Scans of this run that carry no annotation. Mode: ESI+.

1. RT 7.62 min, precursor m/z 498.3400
#MZ|I
480.3050|100
479.3448|36
184.0065|25
185.0365|9
186.0574|6
104.0647|6
478.3173|4
105.0287|3

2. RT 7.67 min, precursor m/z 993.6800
#MZ|I
184.0733|100
497.3430|67
104.1068|65
496.3401|45
498.3454|44
185.0769|19
105.1101|11
479.3331|10
480.3355|7
478.3297|7
459.2493|6
186.0776|5
518.3249|3
124.9995|2

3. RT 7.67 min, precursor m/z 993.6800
#MZ|I
497.3293|100
496.3367|75
498.3084|69
600.4368|30
601.4275|26
479.3249|16
599.4301|15
480.2988|14
518.3000|13
478.4244|9
511.4203|8
512.3455|5
975.7134|3
934.4811|3

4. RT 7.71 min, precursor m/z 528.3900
#MZ|I
184.0732|100
104.1068|42
510.3857|8
405.8310|5
258.1097|4
411.8119|3
364.7616|3
102.8909|3
150.9426|3
129.0504|2

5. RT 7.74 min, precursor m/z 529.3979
#MZ|I
512.3602|100
511.3890|25
184.0290|24
185.0003|6

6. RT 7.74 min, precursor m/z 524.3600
#MZ|I
506.2821|100
505.3445|32
183.9760|26
184.9708|10
185.9776|6
504.3133|4

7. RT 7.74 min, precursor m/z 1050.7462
#MZ|I
184.0733|100
104.1068|56
522.3560|49
529.3993|48
511.3889|8
504.3455|8
523.3586|5
530.4017|4
124.9998|3
258.1102|3

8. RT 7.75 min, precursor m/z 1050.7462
#MZ|I
529.4090|100
522.3713|97
625.4420|26
632.5173|24
504.3620|16
511.3982|16
543.4152|7
536.3937|7
528.5275|5
991.7170|2
523.4594|2

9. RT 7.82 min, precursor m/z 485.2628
#MZ|I
146.8738|100
339.2808|93
441.2768|45
361.2552|40
467.4614|16
340.2816|13
362.2937|10
302.2615|3
468.4237|2
359.2810|2

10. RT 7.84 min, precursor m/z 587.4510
#MZ|I
529.4333|100
555.8052|37
551.4042|27
569.2916|26
544.3540|21
556.4705|15
552.4084|9
545.3762|9
463.2825|7
570.3952|7
528.2391|6
177.0826|6
578.7244|6
527.4844|5

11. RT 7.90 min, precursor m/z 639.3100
#MZ|I
583.2483|100
527.1857|28
582.2457|24
639.3116|18
526.1837|14
394.0898|7
395.0913|7
393.0865|4
338.0267|3
337.0236|2
525.1788|2

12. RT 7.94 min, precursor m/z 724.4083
#MZ|I
638.3220|100
637.2910|58
665.3333|47
706.4321|32
675.4788|27
621.2443|20
690.5560|19
707.6029|18
689.4103|16
677.5261|15
664.3750|12
581.1210|11
660.7003|11
515.4893|11

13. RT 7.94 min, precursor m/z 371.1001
#MZ|I
285.0096|100
355.0699|91
266.9988|58
281.0515|10
149.0446|7
299.0611|7
268.9782|3
339.0379|3

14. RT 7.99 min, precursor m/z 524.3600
#MZ|I
506.3188|100
469.0758|29
505.3389|28
184.0229|21
463.1852|17
185.0189|9
186.0293|5
504.3879|4

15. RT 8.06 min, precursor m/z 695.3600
#MZ|I
610.3174|100
677.4645|68
678.5812|61
634.2945|51
663.3990|43
635.3539|38
676.5055|38
609.1559|37
519.5975|36
184.0720|34
637.5182|34
651.4564|30
591.3525|29
506.1640|28

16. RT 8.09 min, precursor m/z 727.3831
#MZ|I
669.3314|100
613.2687|77
369.1825|29
557.2046|16
670.3349|11
727.3843|7
614.2749|6
313.1198|5
558.2004|4
95.8961|3
581.2355|2
181.0257|2
572.4511|2
563.4631|2

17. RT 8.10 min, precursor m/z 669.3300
#MZ|I
369.1830|100
613.2695|93
557.2073|50
669.3325|46
313.1203|29
614.2737|19
181.0264|19
370.1860|12
283.1096|12
558.2103|9
245.0941|8
383.1984|3
339.1725|3
501.1443|3

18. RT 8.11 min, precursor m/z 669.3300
#MZ|I
613.2649|100
369.2058|13
557.2212|13
613.9969|3

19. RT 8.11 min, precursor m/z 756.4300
#MZ|I
669.3318|100
613.2690|47
670.3361|27
756.4332|18
369.1827|16
614.2756|11
557.2048|6
370.1817|2

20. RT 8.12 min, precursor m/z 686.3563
#MZ|I
386.2090|100
401.2090|73
245.0938|30
230.0942|29
241.0624|16
226.0630|12
184.0730|11
174.0315|10
369.1823|9
189.0311|7
613.2731|7
669.3364|6
457.1563|6
255.2321|4

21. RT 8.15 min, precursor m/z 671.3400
#MZ|I
615.2748|100
370.1856|80
614.2721|68
671.3383|60
369.1825|54
371.1881|42
559.2118|41
558.2100|40
181.0260|21
314.1234|20
313.1199|19
283.1091|10
557.2072|9
315.1255|8

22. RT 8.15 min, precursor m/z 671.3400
#MZ|I
614.2654|100
615.1411|50
613.3521|14
370.1275|6
558.1724|6
369.1374|5
559.1705|4
557.1790|2

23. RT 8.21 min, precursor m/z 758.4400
#MZ|I
671.2773|100
670.2809|56
669.2765|23
503.0775|2

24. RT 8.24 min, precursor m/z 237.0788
#MZ|I
219.1902|100
149.0472|30
178.8984|18
209.1949|16
172.0822|14
174.8713|10
219.8769|9
135.0314|7
189.0951|5
201.0690|4
151.0002|4
139.1233|3
155.0751|3
161.1234|3

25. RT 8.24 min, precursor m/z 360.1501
#MZ|I
311.0530|100
343.2399|34
296.3152|16
332.2997|14
305.0553|14
318.2123|10
300.8208|10
323.9713|8
319.0027|8
232.1230|7
250.2378|7
194.0497|6
347.7687|6
259.0359|6

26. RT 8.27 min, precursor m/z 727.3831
#MZ|I
669.3312|100
613.2654|63
557.1932|29
369.1816|26
268.8536|7
390.0422|7
642.9512|7
149.9900|7
248.9794|7
363.1833|7
618.6733|7
610.7867|6
563.0338|6
231.1590|6

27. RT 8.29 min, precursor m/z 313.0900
#MZ|I
227.0396|100
226.0433|60
225.0420|58
243.0346|57
209.0286|37
242.0382|35
241.0381|33
223.0273|24
207.0328|23
224.0277|22
208.0323|21
107.0521|19
211.0078|9
91.0382|5

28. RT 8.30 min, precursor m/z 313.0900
#MZ|I
225.0471|100
208.9799|81
207.0207|35
222.9788|34
227.0319|33
243.1430|25
224.1109|18
211.1226|16
89.0887|14
208.1425|13
242.0763|12
295.1103|9
225.9763|8
212.0854|7

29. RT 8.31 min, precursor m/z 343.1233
#MZ|I
325.3666|100
269.2486|22
300.9719|20
285.1200|20
315.2593|18
169.1183|16
151.1709|16
280.2464|16
195.1169|15
198.9104|12
271.2379|12
326.3315|11
219.2225|11
302.1283|11

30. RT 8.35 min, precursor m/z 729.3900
#MZ|I
671.3376|100
615.2735|37
670.3325|35
184.0739|24
614.2761|24
369.1808|11
606.7938|10
261.3213|10
561.0363|10
707.0195|9
688.1675|8
298.2144|8

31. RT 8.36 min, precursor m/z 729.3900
#MZ|I
671.3118|100
670.3293|44
669.4102|11
644.4153|8
711.3509|5
655.2618|3
697.6397|3
631.3711|3
666.3777|2
532.3914|2
599.2130|2
671.9344|2
593.3265|2

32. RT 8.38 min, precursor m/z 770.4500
#MZ|I
669.1817|100
752.2820|27
685.1859|24
753.2882|21
508.1510|21
634.1267|14
712.3944|14
530.2646|13
654.2839|12
722.1937|9
648.9614|9
671.9200|9
710.5202|9
562.3735|8

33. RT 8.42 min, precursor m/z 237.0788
#MZ|I
219.1036|100
123.0943|16
104.0493|15
179.0220|13
205.1224|9
177.0553|8
195.0603|6
201.9940|6
201.1607|5
218.0044|5
121.1570|5
149.1292|4
172.1021|4
104.9738|4

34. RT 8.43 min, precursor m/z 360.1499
#MZ|I
343.1733|100
342.1559|80
300.0433|33
318.9129|21
282.9265|17
325.0981|12
314.2976|12
272.0719|10
300.8545|10
341.3987|9
286.2722|8
274.9840|8
322.2942|8
302.3125|8

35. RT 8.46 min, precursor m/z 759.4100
#MZ|I
401.2087|100
701.3574|33
245.0934|10
241.0628|7
371.1984|5
301.1562|3
645.2939|2

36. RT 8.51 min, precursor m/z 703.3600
#MZ|I
402.2120|100
401.2090|65
403.2144|54
245.0939|53
246.0970|32
241.0627|30
189.0312|28
242.0660|18
190.0347|10
247.0990|9
243.0676|5
101.0595|3
301.1560|3
191.0352|2

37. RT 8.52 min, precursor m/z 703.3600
#MZ|I
402.1229|100
401.2082|73
403.0795|35
646.2130|6
245.0222|4
647.2474|4
188.9406|3
372.1190|3
240.9691|3
246.0096|2

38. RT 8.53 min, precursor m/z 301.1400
#MZ|I
240.2142|100
245.1443|54
283.2422|27
152.9588|6
265.1001|6
255.3095|6
215.1937|4
284.1320|4
158.9444|3
241.2955|3
144.9716|3
269.1691|3
132.9893|3
201.1872|3

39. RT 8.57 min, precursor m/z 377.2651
#MZ|I
377.2618|100
195.0832|11
359.2920|11
321.2193|3
329.2077|2
279.0504|2
360.2704|2
335.1544|2
151.0461|2
319.0751|2
345.2848|2
341.2264|2
156.0270|2
289.1438|1

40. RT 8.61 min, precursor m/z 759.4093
#MZ|I
401.2083|100
245.0938|18
701.3583|14
241.0623|11
371.1976|4
189.0300|3
301.1551|3

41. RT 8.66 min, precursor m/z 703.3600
#MZ|I
402.2120|100
403.2145|70
401.2090|63
245.0939|47
246.0972|27
241.0626|26
189.0312|22
242.0660|17
247.0992|10
190.0345|7
243.0677|5
703.3667|3
302.1597|3
191.0360|3

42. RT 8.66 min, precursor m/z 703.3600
#MZ|I
402.1305|100
401.1438|66
403.1032|58
647.2003|7
646.2245|5
245.0359|4
188.9279|3
372.1932|3
240.9791|2
371.0634|2
246.0018|2

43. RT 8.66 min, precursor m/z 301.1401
#MZ|I
301.1430|100
240.2322|2
245.0795|1

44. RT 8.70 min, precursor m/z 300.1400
#MZ|I
282.2647|100
283.2542|42
268.2070|37
242.2803|19
245.0257|16
185.9259|14
266.2007|13
225.1907|8
226.2652|8
240.1559|7
169.0925|7
164.0667|6
228.9180|5
265.0643|5

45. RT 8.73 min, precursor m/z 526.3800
#MZ|I
184.0732|100
185.0768|38
186.0776|28
526.3781|6
104.1068|4
508.3664|4

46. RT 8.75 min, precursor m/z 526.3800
#MZ|I
508.3767|100
184.0417|80
185.0515|32
186.0382|21
507.3918|13
509.4055|5
506.3649|4

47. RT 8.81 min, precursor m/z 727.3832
#MZ|I
669.2450|100
613.2352|14
425.3447|11
568.5043|9
691.4558|8
663.4348|8
259.0624|7
339.9294|6
709.8242|6
453.1026|6
489.1671|6
499.2003|5
667.4436|5
524.3375|5

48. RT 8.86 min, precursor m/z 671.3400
#MZ|I
615.2753|100
370.1858|74
671.3386|64
614.2726|63
369.1826|48
559.2122|43
371.1884|41
558.2100|37
181.0260|21
313.1198|21
314.1236|19
315.1253|9
284.1126|8
245.0939|7

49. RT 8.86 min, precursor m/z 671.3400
#MZ|I
615.2142|100
614.3137|92
613.4049|13
370.1883|8
558.1896|7
559.1959|6
369.1681|6
371.1724|4

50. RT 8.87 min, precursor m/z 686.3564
#MZ|I
669.3166|100
668.3751|71
586.3198|11
627.1738|9
381.1619|8
600.5366|8
612.2068|8
654.3669|8
465.2019|7
581.5081|7
385.9763|7
319.1502|7
430.0106|7
657.4553|6

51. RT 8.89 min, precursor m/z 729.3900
#MZ|I
670.4404|100
671.4221|29
644.2382|18
669.4649|15
614.3087|14
710.8441|10
711.6186|8
699.4765|6
599.3781|5
267.1750|5
421.2837|3
497.2007|3
712.4420|3
681.5551|3

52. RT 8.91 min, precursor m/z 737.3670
#MZ|I
613.2686|100
669.3315|69
369.1819|49
557.2059|42
313.1196|19
184.0732|8
283.1091|7
357.1477|6
128.9536|6
181.0255|5
709.3188|4
437.2013|3
449.0092|3
521.9459|3

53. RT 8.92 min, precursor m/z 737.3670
#MZ|I
669.2802|100
613.2270|10
719.5140|2

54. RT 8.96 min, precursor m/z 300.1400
#MZ|I
283.2072|100
282.2816|35
240.1166|11
208.1157|9
283.9877|6
94.0493|6
205.1419|5
254.2104|4
241.2783|4
168.0849|4
257.1419|4
184.1178|3
193.1469|3
236.1489|2

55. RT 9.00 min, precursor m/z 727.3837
#MZ|I
669.3403|100
327.3323|15
667.2773|15
428.2393|12
425.1892|12
642.3312|8
710.6621|7
708.6328|7
527.4343|6
333.2905|6
709.4541|6
491.2395|5
691.3984|4
547.3987|4

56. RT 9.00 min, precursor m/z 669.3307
#MZ|I
613.2688|100
369.1827|96
557.2065|57
669.3314|47
313.1200|29
181.0261|18
283.1093|12
245.0939|7
195.0417|7
501.1443|4
383.1983|3
227.0468|3
189.0313|3
353.1882|3

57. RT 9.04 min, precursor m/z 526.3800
#MZ|I
184.0732|100
104.1068|39
185.0768|35
526.3769|30
186.0776|23
105.1100|13
508.3666|11
507.3642|3
343.3108|2

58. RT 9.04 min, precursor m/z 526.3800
#MZ|I
508.3361|100
507.4054|68
184.0370|29
185.0192|12
506.4599|5
186.0343|5

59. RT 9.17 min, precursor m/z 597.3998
#MZ|I
219.1743|100
597.3918|13
163.1109|2

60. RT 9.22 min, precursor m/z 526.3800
#MZ|I
184.0733|100
104.1068|44
185.0769|37
526.3768|34
186.0777|26
105.1101|14
508.3663|13
343.3111|2

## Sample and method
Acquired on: LTQ Velos ETD
Study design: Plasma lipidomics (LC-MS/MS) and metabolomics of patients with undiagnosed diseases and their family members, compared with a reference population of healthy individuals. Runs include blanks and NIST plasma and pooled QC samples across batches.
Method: LC-MS/MS lipidomics, positive mode
Run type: pooled QC
Project: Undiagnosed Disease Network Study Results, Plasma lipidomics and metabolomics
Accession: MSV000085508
